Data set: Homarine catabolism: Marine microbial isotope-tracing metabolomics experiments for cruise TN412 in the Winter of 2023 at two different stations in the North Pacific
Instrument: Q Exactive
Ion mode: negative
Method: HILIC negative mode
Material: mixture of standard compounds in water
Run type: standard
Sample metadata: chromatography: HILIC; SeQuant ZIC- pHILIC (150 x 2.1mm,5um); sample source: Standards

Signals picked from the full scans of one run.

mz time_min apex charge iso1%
185.046 18.64 6.8e4 - -
190.062 18.64 4.9e4 - -
212.235 18.64 4.7e4 - -
177.041 18.64 4.5e4 - -
135.038 18.64 4.1e4 - -
180.077 18.64 4.0e4 - -
173.977 18.64 3.7e4 - -
187.073 18.64 3.7e4 - -
146.024 18.64 3.7e4 - -
157.011 18.66 4.1e4 - -
168.041 18.66 4.0e4 - -
61.115 18.68 1.7e5 - -
180.957 18.68 5.1e4 - -
237.089 18.68 3.8e4 - -
220.084 18.68 3.8e4 - -
126.030 18.69 5.1e4 - -
214.081 18.74 1.2e5 - -
237.124 18.74 3.8e4 - -
139.061 18.75 4.7e4 - -
190.918 18.75 3.6e4 - -
145.097 18.77 9.7e4 - -
255.100 18.82 3.8e4 - -
61.036 18.86 6.4e4 - -
212.236 18.89 5.8e4 - -
85.040 18.89 4.7e4 - -
73.016 18.91 4.1e4 - -
61.004 18.94 5.7e4 - -
114.933 18.94 4.5e4 - -
88.003 18.94 3.9e4 - -
158.035 18.96 4.9e4 - -
116.034 18.96 3.9e4 - -
61.037 18.99 5.6e4 - -
243.100 18.99 4.3e4 - -
78.958 19.00 2.0e5 - -
260.873 19.00 4.2e4 - -
300.854 19.02 5.4e4 - -
240.896 19.02 3.7e4 - -
260.861 19.03 8.5e4 - -
196.922 19.03 4.5e4 - -
167.927 19.05 8.6e4 - -
61.004 19.05 8.2e4 - -
278.872 19.05 5.0e4 - -
199.170 19.05 3.9e4 - -
61.017 19.06 4.0e5 - -
138.931 19.06 1.9e5 - -
146.920 19.06 4.9e4 - -
139.930 19.06 4.4e4 - -
318.852 19.06 4.1e4 - -
84.044 19.08 3.6e4 - -
122.035 19.13 4.2e5 - -
225.089 19.13 6.4e4 - -
99.925 19.13 4.4e4 - -
137.054 19.13 4.3e4 - -
123.030 19.13 4.2e4 - -
129.055 19.13 4.2e4 - -
180.077 19.13 4.0e4 - -
61.036 19.14 6.9e4 - -
61.003 19.14 4.8e4 - -
149.054 19.14 4.4e4 - -
172.051 19.14 4.0e4 - -
165.041 19.14 3.8e4 - -
137.071 19.14 3.6e4 - -
141.066 19.14 3.5e4 - -
61.115 19.17 1.9e5 - -
211.912 19.17 5.8e4 - -
149.035 19.17 4.2e4 - -
93.028 19.17 4.1e4 - -
139.061 19.17 3.9e4 - -
85.003 19.17 3.7e4 - -
188.093 19.17 3.6e4 - -
61.001 19.19 2.8e5 - -
166.952 19.19 4.7e4 - -
96.976 19.24 3.9e4 - -
214.933 19.24 3.7e4 - -
176.082 19.25 4.6e4 - -
72.992 19.28 3.7e4 - -
61.016 19.30 4.4e5 - -
121.028 19.30 1.2e5 - -
261.913 19.31 3.9e4 - -
214.080 19.35 1.2e5 - -
61.017 19.36 4.3e5 - -
207.953 19.36 4.1e4 - -
158.071 19.38 5.5e4 - -
119.035 19.38 4.6e4 - -
165.041 19.38 4.0e4 - -
226.073 19.38 3.9e4 - -
172.051 19.39 3.8e4 - -
176.046 19.41 4.9e4 - -
96.019 19.41 4.7e4 - -
162.030 19.41 3.7e4 - -
137.054 19.42 4.2e4 - -
153.030 19.42 3.7e4 - -
61.027 19.44 8.5e4 - -
61.115 19.46 1.6e5 - -
168.041 19.46 3.8e4 - -
85.003 19.47 4.0e4 - -
219.088 19.47 3.9e4 - -
230.104 19.47 3.8e4 - -
115.050 19.49 3.7e4 - -
107.037 19.50 5.2e4 - -
102.027 19.50 4.7e4 - -
174.974 19.50 3.6e4 - -
61.036 19.52 7.2e4 - -
143.035 19.53 6.1e4 - -
170.046 19.53 4.0e4 - -
108.044 19.53 3.9e4 - -
61.017 19.55 3.2e5 - -
196.062 19.55 5.3e4 - -
99.925 19.55 4.5e4 - -
200.057 19.55 4.3e4 - -
151.070 19.55 3.8e4 - -
167.057 19.55 3.8e4 - -
78.918 19.56 3.6e4 - -
238.949 19.56 3.6e4 - -
211.912 19.59 5.5e4 - -
131.081 19.61 9.0e4 - -
184.937 19.61 4.5e4 - -
173.104 19.63 3.1e5 - -
155.035 19.64 4.8e4 - -
185.046 19.64 4.5e4 - -
162.030 19.64 4.4e4 - -
188.094 19.64 3.6e4 - -
97.003 19.66 4.9e4 - -
87.019 19.67 6.3e4 - -
114.933 19.67 4.8e4 - -
61.027 19.69 7.1e4 - -
94.963 19.70 4.3e4 - -
157.011 19.72 4.5e4 - -
190.918 19.72 4.0e4 - -
214.081 19.73 1.3e5 - -
212.132 19.73 3.5e4 - -
86.024 19.77 3.4e5 - -
129.091 19.77 7.4e4 - -
211.912 19.77 6.2e4 - -
122.071 19.77 5.3e4 - -
155.045 19.77 4.3e4 - -
168.041 19.77 3.9e4 - -
158.924 19.77 3.9e4 - -
212.235 19.77 3.9e4 - -
61.036 19.78 8.5e4 - -
283.637 19.80 4.1e4 - -
173.977 19.80 3.6e4 - -
133.984 19.81 1.7e5 - -
98.966 19.81 5.3e4 - -
229.084 19.81 4.0e4 - -
116.034 19.84 6.1e4 - -
85.040 19.84 4.7e4 - -
230.105 19.84 4.5e4 - -
220.083 19.84 4.4e4 - -
243.100 19.84 3.9e4 - -
123.038 19.84 3.8e4 - -
137.071 19.84 3.7e4 - -
99.055 19.86 4.1e4 - -
135.944 19.87 3.6e5 - -
69.008 19.87 2.1e5 - -
76.003 19.87 1.2e5 - -
93.028 19.87 3.9e4 - -
118.040 19.89 4.2e5 - -
107.043 19.89 3.3e5 - -
116.024 19.89 1.7e5 - -
138.030 19.89 1.2e5 - -
218.068 19.89 6.4e4 - -
177.041 19.89 5.7e4 - -
93.045 19.89 5.6e4 - -
172.051 19.89 4.9e4 - -
96.019 19.89 4.6e4 - -
167.057 19.89 3.9e4 - -
203.057 19.89 3.7e4 - -
69.016 19.89 3.6e4 - -
217.073 19.89 3.6e4 - -
61.017 19.91 3.3e5 - -
91.021 19.91 1.7e5 - -
61.115 19.91 1.7e5 - -
61.002 19.91 1.7e5 - -
160.062 19.91 9.0e4 - -
164.065 19.92 3.8e4 - -
123.030 19.94 4.9e4 - -
180.077 19.94 4.4e4 - -
85.003 19.94 4.2e4 - -
155.035 19.94 4.0e4 - -
115.050 19.95 4.4e4 - -
141.029 19.97 4.9e4 - -
81.045 19.98 3.7e5 - -
129.055 19.98 3.6e4 - -
117.020 20.00 5.0e4 - -
149.046 20.01 2.0e5 - -
184.937 20.01 5.1e4 - -
241.923 20.01 3.7e4 - -
157.011 20.01 3.6e4 - -
61.001 20.03 4.0e5 - -
272.924 20.03 6.9e4 - -
141.066 20.03 5.7e4 - -
78.918 20.03 5.0e4 - -
148.062 20.03 4.6e4 - -
119.035 20.03 4.5e4 - -
127.014 20.03 4.1e4 - -
122.024 20.03 3.8e4 - -
262.912 20.03 3.6e4 - -
212.236 20.06 3.7e4 - -
61.036 20.09 7.1e4 - -
